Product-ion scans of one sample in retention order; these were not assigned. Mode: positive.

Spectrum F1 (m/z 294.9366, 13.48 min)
(275.1118 21%) (176.9703 9%) (158.9693 100%) (98.1017 16%)

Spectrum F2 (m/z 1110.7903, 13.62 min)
(839.8304 8%) (838.8342 38%) (702.8636 26%) (566.8886 34%) (431.9089 8%) (430.9135 100%) (294.9372 5%) (158.9634 16%)

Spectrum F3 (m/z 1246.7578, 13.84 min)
(1110.7808 4%) (975.8234 7%) (974.8163 32%) (838.8346 20%) (702.8613 31%) (566.8860 6%) (431.9218 6%) (430.9130 100%) (294.9350 4%) (158.9656 8%)

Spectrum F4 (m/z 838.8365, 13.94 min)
(432.9189 11%) (431.9193 28%) (430.9154 100%)

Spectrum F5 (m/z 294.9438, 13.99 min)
(176.9971 14%) (158.9594 100%) (158.1631 7%)

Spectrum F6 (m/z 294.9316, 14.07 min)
(160.1452 5%) (159.9519 4%) (158.9601 100%)

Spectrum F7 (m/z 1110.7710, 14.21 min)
(974.8126 7%) (839.8458 5%) (838.8358 43%) (702.8614 22%) (566.8900 31%) (431.9190 8%) (430.9125 100%) (158.9623 10%)

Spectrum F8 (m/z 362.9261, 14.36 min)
(361.3102 78%) (344.0055 40%) (158.9477 100%) (98.0930 84%)

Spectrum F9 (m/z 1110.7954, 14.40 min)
(974.8102 5%) (839.8442 5%) (838.8414 39%) (702.8594 25%) (566.8828 23%) (431.9157 9%) (430.9127 100%) (158.9640 11%)

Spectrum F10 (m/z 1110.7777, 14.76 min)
(839.8412 6%) (838.8348 42%) (702.8613 22%) (566.8829 28%) (431.9177 7%) (430.9129 100%) (294.9321 4%) (158.9659 8%)

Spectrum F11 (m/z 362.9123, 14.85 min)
(345.2007 21%) (344.2151 100%) (294.9300 49%) (158.9561 26%) (117.0734 45%) (75.8998 23%)

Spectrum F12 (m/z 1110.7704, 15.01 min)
(974.8275 4%) (839.8383 9%) (838.8425 50%) (702.8633 25%) (566.8865 42%) (431.9161 7%) (430.9119 100%) (294.9320 6%) (158.9641 15%)

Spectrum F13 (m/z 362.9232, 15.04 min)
(361.2172 9%) (344.6519 5%) (344.2280 8%) (301.1927 10%) (294.9355 11%) (293.0612 7%) (158.9660 100%) (132.8952 5%) (121.0450 10%) (98.0898 21%) (90.9730 17%)

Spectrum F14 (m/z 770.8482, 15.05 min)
(768.5502 14%) (767.5753 8%) (762.6038 6%) (761.5635 7%) (760.5853 23%) (759.5659 34%) (758.5718 32%) (756.5215 5%) (721.4829 4%) (634.8661 8%) (633.4531 5%) (629.5359 5%) (628.5294 23%) (627.5219 23%) (602.3383 4%) (575.4965 5%) (566.8709 13%) (522.2847 5%) (498.8833 14%) (430.9176 21%) (363.9255 7%) (362.9244 100%) (342.3011 6%) (330.2803 4%) (294.9379 37%) (184.0745 4%) (158.9576 5%) (146.9801 5%)

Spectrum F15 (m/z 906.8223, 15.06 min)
(904.0602 16%) (863.4485 34%) (827.4778 15%) (827.1982 13%) (826.3784 11%) (809.7811 14%) (806.5897 23%) (796.4980 11%) (794.9206 28%) (784.2039 58%) (773.5028 25%) (756.5111 49%) (737.4493 100%) (721.3047 19%) (720.7941 13%) (714.3994 25%) (703.2964 27%) (654.2673 28%) (624.3161 20%) (607.5201 18%) (585.5081 33%) (550.3023 35%) (473.1998 48%) (419.2582 30%) (418.2371 37%) (367.2898 53%) (363.7146 14%) (363.1562 27%) (355.2393 41%) (303.9186 13%) (286.9926 29%) (263.0256 20%) (134.9891 20%) (123.1052 43%) (117.0607 62%) (100.9917 18%)

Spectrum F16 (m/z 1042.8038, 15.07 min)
(996.6675 18%) (941.4990 22%) (932.7791 24%) (910.5366 28%) (902.4367 18%) (842.5359 33%) (816.5045 40%) (804.5674 24%) (787.8375 18%) (770.8129 54%) (759.4693 21%) (667.0385 26%) (654.2626 21%) (636.8038 25%) (635.8779 35%) (634.9011 27%) (630.2573 25%) (600.0748 17%) (591.2254 20%) (575.5005 78%) (566.9051 24%) (512.2925 21%) (505.3167 22%) (502.3341 84%) (499.0292 24%) (498.8789 63%) (478.3194 18%) (477.3514 25%) (473.2830 17%) (469.1108 23%) (430.8989 52%) (363.9093 34%) (362.9362 100%) (319.1814 22%) (294.9267 52%) (146.9762 22%)

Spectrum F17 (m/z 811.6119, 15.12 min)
(804.5596 42%) (783.5652 36%) (782.5494 30%) (781.5488 46%) (780.5978 58%) (733.5369 29%) (702.7170 64%) (686.2454 42%) (677.8553 30%) (654.9822 30%) (651.9425 31%) (632.5397 46%) (575.4852 30%) (541.9257 56%) (528.3458 41%) (522.2457 33%) (521.9399 56%) (519.4221 31%) (514.4474 37%) (499.2683 41%) (472.9178 35%) (446.2499 29%) (406.9358 45%) (405.9823 93%) (400.9415 41%) (346.0080 34%) (314.0005 49%) (302.0084 43%) (292.0695 37%) (184.0704 28%) (132.9360 44%) (125.0012 100%) (124.9348 34%) (106.0735 50%) (104.1107 55%) (98.9752 36%)

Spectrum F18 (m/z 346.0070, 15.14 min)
(344.1829 13%) (308.2463 8%) (304.0225 6%) (302.0221 100%) (301.8805 10%) (300.3207 4%) (258.0206 12%) (256.0096 4%) (215.0311 11%) (164.9241 5%) (116.9850 9%) (115.9787 11%) (113.1232 6%) (112.0965 61%) (111.9671 8%) (111.0901 34%) (101.9603 9%) (99.9372 11%) (97.0765 10%)

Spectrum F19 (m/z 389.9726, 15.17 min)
(389.9737 18%) (388.2747 10%) (360.2459 9%) (346.9861 13%) (345.9776 100%) (345.0753 8%) (343.9832 6%) (316.9871 7%) (301.9928 24%) (291.9659 32%) (291.0129 6%) (279.0845 5%) (278.9949 10%) (273.9764 11%) (264.2670 9%) (149.9225 10%) (149.0164 5%) (131.9944 11%)

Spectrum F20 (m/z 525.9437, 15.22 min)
(485.9300 6%) (485.2316 5%) (483.9553 5%) (482.9491 7%) (482.2507 6%) (479.9493 5%) (460.8932 7%) (440.0123 5%) (434.9492 6%) (431.9629 6%) (419.9470 9%) (413.9726 14%) (400.0690 6%) (394.9546 10%) (391.9592 6%) (390.9707 7%) (389.9724 100%) (388.8593 6%) (387.9724 15%) (375.9248 6%) (370.9836 8%) (363.9897 6%) (345.9829 53%) (340.9498 7%) (335.9770 5%) (334.0185 5%) (310.9370 6%) (310.3176 6%) (291.9763 18%) (278.9900 6%) (274.0522 7%) (268.9282 5%) (260.0104 6%) (132.0047 8%) (107.9641 7%) (104.1266 6%)

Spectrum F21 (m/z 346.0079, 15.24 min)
(344.2349 11%) (322.9706 4%) (321.9245 7%) (317.8840 6%) (303.0271 20%) (302.0237 74%) (301.8180 5%) (300.0353 5%) (298.9707 9%) (297.0554 7%) (260.0153 9%) (259.0248 7%) (258.0319 26%) (257.8929 6%) (257.0309 7%) (156.1264 7%) (133.9917 8%) (129.0502 7%) (127.9753 9%) (120.0553 12%) (113.0992 9%) (112.0971 100%) (111.9656 6%) (111.0873 19%) (100.9570 8%) (99.9378 8%) (99.0885 9%) (98.0847 8%) (95.0518 7%) (84.9503 7%)

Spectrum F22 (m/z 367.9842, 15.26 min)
(366.1180 6%) (328.9059 9%) (325.0168 10%) (324.3083 13%) (323.9991 100%) (299.2581 6%) (299.0121 7%) (294.8753 4%) (281.9873 19%) (279.9980 16%) (277.0274 8%) (266.0811 7%) (265.9868 19%) (265.8789 10%) (265.3108 6%) (264.9886 56%) (263.7809 5%) (257.0085 7%) (252.0554 11%) (109.1091 27%)

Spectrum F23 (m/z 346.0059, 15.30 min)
(319.0695 5%) (304.0860 8%) (303.0110 50%) (302.0317 91%) (299.0257 7%) (294.2366 6%) (289.8492 8%) (285.0380 11%) (284.1132 13%) (261.1263 7%) (231.0059 18%) (160.0187 7%) (146.0080 22%) (116.9416 14%) (112.0971 100%) (111.0893 51%) (101.9704 12%) (98.0805 21%) (97.0748 23%)

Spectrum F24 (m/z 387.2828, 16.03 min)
(380.8139 27%) (347.0067 5%) (346.0887 7%) (345.9671 19%) (339.9597 19%) (326.3731 4%) (310.9235 21%) (302.0135 27%) (292.9075 18%) (290.9050 24%) (271.1955 20%) (157.0949 24%) (112.0944 31%) (109.0639 100%) (107.0447 9%) (103.0552 28%) (97.0627 40%) (59.9730 7%)

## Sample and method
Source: Homo sapiens
Mass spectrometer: micrOTOF-Q II
Study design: Metabolomics and lipidomics of cells infected with SARS-CoV-2 to find biomarkers of the inflammatory condition.
Sample: method: HPLC-MS, micrOTOF-Q II
Project: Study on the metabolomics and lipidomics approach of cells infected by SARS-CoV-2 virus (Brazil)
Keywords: mass spectrometry, metabolomics, lipidomics, SARS-CoV-2
MassIVE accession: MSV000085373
